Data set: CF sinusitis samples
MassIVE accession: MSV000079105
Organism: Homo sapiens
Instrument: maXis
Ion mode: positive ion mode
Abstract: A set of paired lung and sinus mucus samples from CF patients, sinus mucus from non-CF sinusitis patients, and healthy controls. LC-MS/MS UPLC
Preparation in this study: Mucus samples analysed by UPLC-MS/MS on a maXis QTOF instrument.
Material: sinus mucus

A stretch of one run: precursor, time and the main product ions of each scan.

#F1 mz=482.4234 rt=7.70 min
mass         Rel. Int.
139.1100     36
144.1023     57
153.0638     31
156.0713     31
162.9429     33
228.1303     32
240.9209     30
255.1581     35
303.1572     31
332.8909     34
341.2372     36
354.2959     32
367.2920     31
392.1634     37
400.7943     33
406.1872     31
441.1552     49
482.4254     100

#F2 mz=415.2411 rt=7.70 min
mass         Rel. Int.
112.9889     24
140.0270     29
165.0532     22
177.0114     24
191.0450     23
238.8802     28
239.2433     28
295.1938     88
313.2055     62
313.2790     21
324.9754     27
331.2153     100
345.3809     23
367.1993     23
395.1961     32
398.1531     22
413.1761     26
413.3322     48

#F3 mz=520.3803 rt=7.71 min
mass         Rel. Int.
210.9825     50
270.3095     41
288.2202     46
320.3423     40
323.2305     42
348.3651     55
366.7811     48
368.3760     53
387.4561     41
404.8446     42
406.2955     66
418.4071     43
426.8064     45
427.3123     45
461.3668     43
473.8036     41
474.3410     46
520.3781     100

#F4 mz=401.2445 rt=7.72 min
mass         Rel. Int.
109.0635     31
129.9857     26
161.9587     33
174.9807     23
176.9941     24
252.1493     26
291.0382     28
294.1805     26
300.9228     30
312.8423     24
329.8983     24
354.7681     22
359.1449     24
360.2130     27
361.2109     34
379.7732     22
399.2272     28
401.2431     100

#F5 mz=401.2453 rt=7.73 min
mass         Rel. Int.
122.0576     25
135.9267     26
145.1002     22
150.1344     23
180.9597     27
184.0786     36
194.9373     23
199.9040     27
212.0766     25
267.1222     23
292.9052     27
343.1950     100
344.2002     37
345.1923     48
361.2132     67
362.2166     23
372.2403     24
380.0176     27

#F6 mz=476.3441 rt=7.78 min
mass         Rel. Int.
123.1197     8
131.0874     8
143.0839     8
161.1376     8
162.1107     8
163.1473     11
189.1598     12
221.1550     10
339.2156     8
343.1963     100
344.1935     38
347.1892     9
361.2068     12
362.2121     13
385.1795     13
411.1874     9
453.2465     8
474.2938     9

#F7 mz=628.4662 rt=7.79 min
mass         Rel. Int.
149.0925     30
157.1049     30
167.1076     32
209.7989     27
295.1746     31
305.2475     100
311.8750     29
326.7005     31
327.2213     29
338.9386     33
343.1992     89
349.2144     32
350.2134     26
363.2601     31
385.3474     26
441.2305     35
449.1585     27
628.4720     33

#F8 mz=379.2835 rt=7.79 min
mass         Rel. Int.
98.9846      100
155.0127     84
209.0760     27
220.0864     20
232.0882     24
235.1514     28
258.8821     39
274.8967     26
295.9102     27
311.1934     21
314.8414     27
320.1960     39
326.9229     25
337.2095     72
338.2098     27
339.1988     22
343.2003     62
344.1983     24

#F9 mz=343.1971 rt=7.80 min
mass         Rel. Int.
112.9932     22
160.1000     22
167.1102     22
182.0644     23
206.9863     24
211.0613     47
212.0679     30
228.1123     24
239.0586     22
261.0613     22
275.1145     22
302.2119     22
304.2219     24
317.1799     22
319.2000     40
327.2360     23
339.2318     21
343.1939     100

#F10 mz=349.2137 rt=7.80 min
mass         Rel. Int.
110.1052     39
110.9735     38
123.1153     33
143.0910     32
161.1290     34
190.0258     31
193.0667     37
211.1213     40
220.9109     30
233.0868     61
277.1152     35
284.9488     40
301.1818     36
319.1939     100
321.2127     39
338.2025     47
340.2222     51
341.2394     30

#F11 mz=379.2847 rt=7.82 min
mass         Rel. Int.
86.9510      19
96.0890      19
98.9864      38
155.0078     21
157.0176     20
162.9404     16
184.0759     17
221.0795     20
223.0963     17
311.1865     18
312.9162     28
317.1835     17
319.1953     97
320.1970     18
321.2015     18
337.2051     100
355.2130     30
360.3264     17

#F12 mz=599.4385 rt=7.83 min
mass         Rel. Int.
319.1973     56
320.1993     15
337.2073     100
338.2110     21
339.2120     5
355.2178     8

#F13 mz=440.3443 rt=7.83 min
mass         Rel. Int.
97.1003      6
107.0844     6
111.1158     6
149.1309     6
163.1501     5
165.1300     7
175.1486     9
189.1671     6
221.2308     8
263.2354     12
319.1970     70
320.2000     19
321.2061     7
323.1876     7
337.2067     100
338.2147     26
355.2159     14
401.2501     6

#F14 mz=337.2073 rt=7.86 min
mass         Rel. Int.
115.0077     23
127.1021     23
153.0232     27
181.0239     35
193.0584     23
241.1124     30
247.0823     24
266.1212     21
294.9001     21
295.9150     26
314.9132     25
317.1835     22
317.2260     24
319.1982     61
320.1927     30
321.2299     22
335.2043     25
337.2084     100

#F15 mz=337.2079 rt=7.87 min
mass         Rel. Int.
151.1138     33
152.0278     23
157.0201     24
167.0356     23
195.0656     30
224.9133     23
248.8970     22
252.9163     29
258.0058     23
262.1429     25
276.8933     23
277.1384     23
279.0268     28
279.1100     26
310.9268     25
312.9127     35
319.1981     100
321.2172     28

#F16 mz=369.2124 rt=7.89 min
mass         Rel. Int.
108.0867     26
110.9777     26
121.1008     22
131.0863     29
159.0541     22
186.0659     28
190.9487     22
213.0835     24
251.0997     27
254.9111     22
259.1067     25
282.1104     22
290.1290     22
293.8665     29
300.2637     24
320.8875     35
337.1054     22
369.2095     100

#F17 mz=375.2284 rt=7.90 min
mass         Rel. Int.
111.0050     26
186.9220     26
226.0729     26
233.0685     32
258.8782     27
276.0826     32
276.8932     42
291.8536     27
292.9086     38
294.3068     29
294.9080     59
308.9192     28
312.9102     50
319.2115     24
337.2115     100
343.1947     31
351.9697     25
373.2085     32

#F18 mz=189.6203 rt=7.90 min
mass         Rel. Int.
97.9907      36
107.0835     25
108.0040     33
109.0988     32
110.9735     25
121.0789     33
121.9675     32
132.9981     34
133.9201     27
134.0952     30
135.0140     36
139.0091     26
149.1195     100
150.1291     40
168.9315     36
173.1087     23
174.1183     20
188.1102     30

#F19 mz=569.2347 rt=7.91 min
mass         Rel. Int.
155.0090     8
167.1102     6
177.0002     7
226.9445     7
258.2872     6
278.1034     8
319.2070     7
354.3259     8
358.8960     6
379.4088     6
414.3947     7
418.3257     13
461.2428     9
475.2097     7
499.1737     8
531.2614     8
543.5659     8
569.2328     100

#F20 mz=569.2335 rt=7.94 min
mass         Rel. Int.
105.1094     16
171.0879     18
184.0786     18
193.1939     17
236.9371     16
261.2000     18
265.9557     21
288.6901     17
298.8962     15
304.6873     19
351.3129     18
397.0617     15
434.4219     19
479.3213     16
482.3675     16
501.3637     16
549.8106     15
569.2374     100

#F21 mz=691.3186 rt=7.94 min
mass         Rel. Int.
151.0894     15
184.0746     47
184.1056     19
210.9391     15
230.1578     17
269.1100     15
314.1496     16
342.2037     16
364.1596     17
365.1820     20
366.2857     17
366.3200     18
416.3863     16
449.2471     18
466.8026     18
505.3332     17
555.2559     16
691.3178     100

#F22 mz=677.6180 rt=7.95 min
mass         Rel. Int.
104.1059     8
200.9538     10
219.1161     8
220.1100     9
233.1667     21
249.1545     8
257.1657     8
259.1831     11
275.1717     14
276.1835     16
277.1881     26
293.1906     16
350.3054     100
351.3087     38
352.3093     17
359.2505     11
439.2094     9
615.1620     8

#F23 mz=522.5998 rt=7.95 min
mass         Rel. Int.
137.0707     14
180.0772     14
184.0745     46
190.1328     15
210.0844     15
251.1628     14
270.3117     15
275.1970     16
288.8930     14
321.2085     16
349.3572     20
366.3734     16
414.0342     16
418.7980     14
422.1566     17
438.8379     14
457.1359     13
522.5986     100

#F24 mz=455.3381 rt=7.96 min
mass         Rel. Int.
165.9929     21
184.0759     17
202.9517     20
322.0723     16
322.8764     17
329.9055     17
340.3306     20
350.3027     18
357.1750     15
368.0399     18
368.8536     18
369.2207     20
374.8443     16
375.1873     22
377.8558     19
396.8833     18
404.0161     18
455.3345     100

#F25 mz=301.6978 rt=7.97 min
mass         Rel. Int.
104.1095     100
112.9929     54
137.0031     63
158.0517     64
177.0217     51
180.9563     52
184.1137     50
190.9652     48
192.9644     68
192.9837     68
210.9702     48
213.9152     52
218.9276     66
236.9301     53
240.0320     55
263.9181     59
287.0692     59
296.0540     53

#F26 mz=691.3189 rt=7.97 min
mass         Rel. Int.
184.0762     100
243.1781     27
252.9480     21
268.9729     21
333.1924     22
333.8102     29
337.1200     22
379.2808     21
385.2576     20
391.2102     20
393.2243     27
497.2324     23
577.7121     32
597.1846     22
608.4623     23
624.0344     35
689.5286     21
691.3221     22

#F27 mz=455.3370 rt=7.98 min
mass         Rel. Int.
119.0856     17
154.9495     16
167.0562     16
223.9718     19
252.8973     16
277.8313     16
302.2154     19
311.1900     17
325.8586     17
327.1892     18
337.2041     17
339.4041     17
371.2733     18
390.0066     16
393.0507     20
415.2784     17
453.1660     19
455.3360     100

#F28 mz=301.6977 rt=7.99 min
mass         Rel. Int.
104.1079     47
153.9898     44
154.9459     44
175.0755     51
181.9677     50
184.0694     100
196.0258     46
210.9680     45
212.9238     44
218.9599     47
228.9788     51
234.8707     52
244.0354     83
251.9172     81
265.9492     51
266.9498     48
282.6990     61
301.7001     58

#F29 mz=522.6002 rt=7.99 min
mass         Rel. Int.
136.9309     10
171.0671     12
184.0705     9
205.0438     11
209.1019     11
221.0529     11
246.9572     10
270.1525     10
311.7274     13
381.0192     11
398.8404     10
404.8486     11
459.2160     9
470.9877     11
478.8291     11
478.8944     10
492.9282     11
522.5974     100

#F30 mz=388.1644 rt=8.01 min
mass         Rel. Int.
133.0969     20
134.9354     25
147.1175     100
148.1176     21
189.1678     24
206.8918     21
249.0823     27
253.0746     24
266.9140     20
277.1152     19
289.9968     19
300.2258     18
312.9585     21
321.8973     26
345.2131     61
346.2134     21
347.2698     22
365.1478     29
